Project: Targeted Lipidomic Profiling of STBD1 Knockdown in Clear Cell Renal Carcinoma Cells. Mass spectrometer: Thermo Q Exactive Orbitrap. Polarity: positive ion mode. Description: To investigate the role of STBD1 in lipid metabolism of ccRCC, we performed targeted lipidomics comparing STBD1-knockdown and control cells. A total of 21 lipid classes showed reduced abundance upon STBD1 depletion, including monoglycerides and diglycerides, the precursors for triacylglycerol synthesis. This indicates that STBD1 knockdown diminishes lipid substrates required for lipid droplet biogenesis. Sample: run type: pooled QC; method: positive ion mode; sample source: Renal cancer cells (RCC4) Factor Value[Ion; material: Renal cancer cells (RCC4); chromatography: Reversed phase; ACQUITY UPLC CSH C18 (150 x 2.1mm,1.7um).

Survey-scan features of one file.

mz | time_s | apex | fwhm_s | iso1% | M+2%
711.5440 | 474 | 4.5e4 | 10 | - | -
460.2693 | 474 | 4.2e4 | 27 | - | -
276.1957 | 474 | 4.0e4 | 21 | - | -
459.2488 | 474 | 4.0e4 | 22 | - | -
394.3524 | 474 | 4.0e4 | 29 | - | -
257.1743 | 474 | 3.9e4 | 13 | - | -
782.4718 | 474 | 3.6e4 | 6 | - | -
740.5639 | 475 | 4.9e5 | 6 | - | -
718.5830 | 475 | 1.5e5 | 6 | - | -
412.4145 | 475 | 1.5e5 | 5 | - | -
777.6115 | 475 | 1.1e5 | 8 | 32 | -
724.5127 | 475 | 1.0e5 | 10 | - | -
556.5300 | 475 | 9.5e4 | 8 | 32 | -
844.4833 | 475 | 7.1e4 | 8 | 53 | -
713.5564 | 475 | 5.9e4 | 6 | - | -
716.5303 | 475 | 5.3e4 | 11 | 73 | -
799.5933 | 475 | 5.3e4 | 8 | - | -
791.5392 | 475 | 4.3e4 | 10 | - | -
241.2159 | 475 | 4.2e4 | 69 | - | -
692.5784 | 475 | 3.8e4 | 6 | - | -
488.3007 | 475 | 3.8e4 | 10 | - | -
213.1121 | 475 | 3.6e4 | 26 | - | -
651.5347 | 477 | 8.0e5 | 6 | 53 | -
928.5907 | 477 | 4.1e5 | 6 | 60 | -
1210.8138 | 477 | 4.1e5 | 5 | 94 | 40
911.5649 | 477 | 3.3e5 | 6 | 52 | 21
933.5461 | 477 | 3.0e5 | 6 | 50 | 18
526.5195 | 477 | 2.4e5 | 8 | 35 | -
1237.8245 | 477 | 1.8e5 | 5 | 101 | -
1251.8398 | 477 | 1.1e5 | 6 | - | -
840.6117 | 477 | 1.1e5 | 8 | 47 | -
862.5914 | 477 | 9.9e4 | 5 | 37 | -
873.5417 | 477 | 4.2e4 | 14 | - | -
377.3257 | 477 | 4.0e4 | 13 | - | -
1215.7689 | 479 | 4.1e5 | 6 | 79 | 32
551.5033 | 479 | 2.0e5 | 8 | 43 | -
1231.7430 | 479 | 1.6e5 | 6 | - | -
808.4854 | 482 | 1.5e5 | 6 | - | -
793.5444 | 485 | 7.6e5 | 8 | - | -
636.4964 | 485 | 6.4e5 | 11 | - | -
376.3951 | 485 | 5.6e5 | 5 | - | -
1406.1427 | 485 | 4.7e5 | 6 | - | -
839.5537 | 485 | 3.9e5 | 12 | - | -
775.5483 | 485 | 3.6e5 | 12 | - | -
739.5276 | 485 | 3.5e5 | 6 | - | -
787.5323 | 485 | 2.2e5 | 6 | - | -
896.5383 | 485 | 1.2e5 | 9 | - | -
908.6171 | 487 | 5.4e5 | 8 | - | -
690.5424 | 487 | 3.3e5 | 12 | 65 | -
619.1183 | 487 | 2.9e5 | 5 | - | -
615.5354 | 487 | 2.5e5 | 9 | - | -
783.5177 | 487 | 2.0e5 | 6 | - | -
352.1079 | 488 | 2.2e5 | 23 | - | -
719.5413 | 490 | 6.5e5 | 9 | - | -
651.5334 | 490 | 4.7e5 | 12 | - | -
858.5257 | 490 | 4.0e5 | 7 | - | -
858.6002 | 490 | 3.6e5 | 15 | 58 | -
282.2787 | 490 | 2.2e5 | 15 | - | -
676.5274 | 490 | 2.2e5 | 11 | - | -
384.3465 | 490 | 1.5e5 | 29 | - | -
383.3304 | 491 | 5.0e5 | 9 | - | -
384.3337 | 491 | 2.9e5 | 6 | - | -
439.2128 | 491 | 2.1e5 | 14 | - | -
381.3150 | 491 | 2.0e5 | 9 | - | -
341.3046 | 493 | 7.7e5 | 8 | - | -
1412.0679 | 493 | 5.0e5 | 6 | 69 | -
752.5210 | 493 | 3.0e5 | 31 | - | -
812.5442 | 493 | 2.1e5 | 15 | - | -
820.5852 | 494 | 4.2e5 | 17 | 56 | -
736.5128 | 494 | 3.3e5 | 6 | - | -
931.5263 | 494 | 2.6e5 | 5 | - | -
736.6332 | 494 | 2.0e5 | 6 | - | -
499.5213 | 496 | 8.4e5 | 6 | - | -
1026.6939 | 496 | 7.1e5 | 6 | - | -
517.5315 | 496 | 5.5e5 | 5 | - | -
776.6053 | 496 | 3.6e5 | 8 | - | -
828.6154 | 496 | 2.7e5 | 14 | - | -
796.5065 | 497 | 3.3e5 | 12 | - | -
751.5720 | 497 | 3.2e5 | 8 | - | -
510.4881 | 499 | 5.7e5 | 6 | - | -
1438.0844 | 499 | 3.5e5 | 12 | - | -
1460.0652 | 499 | 2.4e5 | 8 | - | -
1493.1774 | 499 | 2.4e5 | 8 | - | -
281.0503 | 500 | 7.6e5 | 6 | - | -
788.5547 | 500 | 7.6e5 | 6 | 54 | -
1464.0999 | 500 | 6.2e5 | 12 | - | -
739.5998 | 500 | 5.9e5 | 14 | 52 | -
1486.0821 | 500 | 5.3e5 | 9 | 114 | 74
755.0375 | 500 | 4.3e5 | 11 | - | -
678.5427 | 500 | 2.7e5 | 9 | - | -
812.4941 | 500 | 2.7e5 | 8 | 71 | -
1121.3130 | 500 | 1.7e5 | 8 | - | -
742.0301 | 500 | 1.3e5 | 6 | - | -
1060.5027 | 502 | 3.6e5 | 6 | - | -
535.5391 | 502 | 2.7e5 | 9 | - | -
839.5132 | 502 | 2.3e5 | 11 | - | -
779.5433 | 502 | 2.3e5 | 9 | - | -
1514.1155 | 503 | 2.8e5 | 6 | 83 | -
784.5104 | 503 | 2.1e5 | 8 | - | -
1465.1035 | 505 | 5.7e5 | 11 | 31 | -
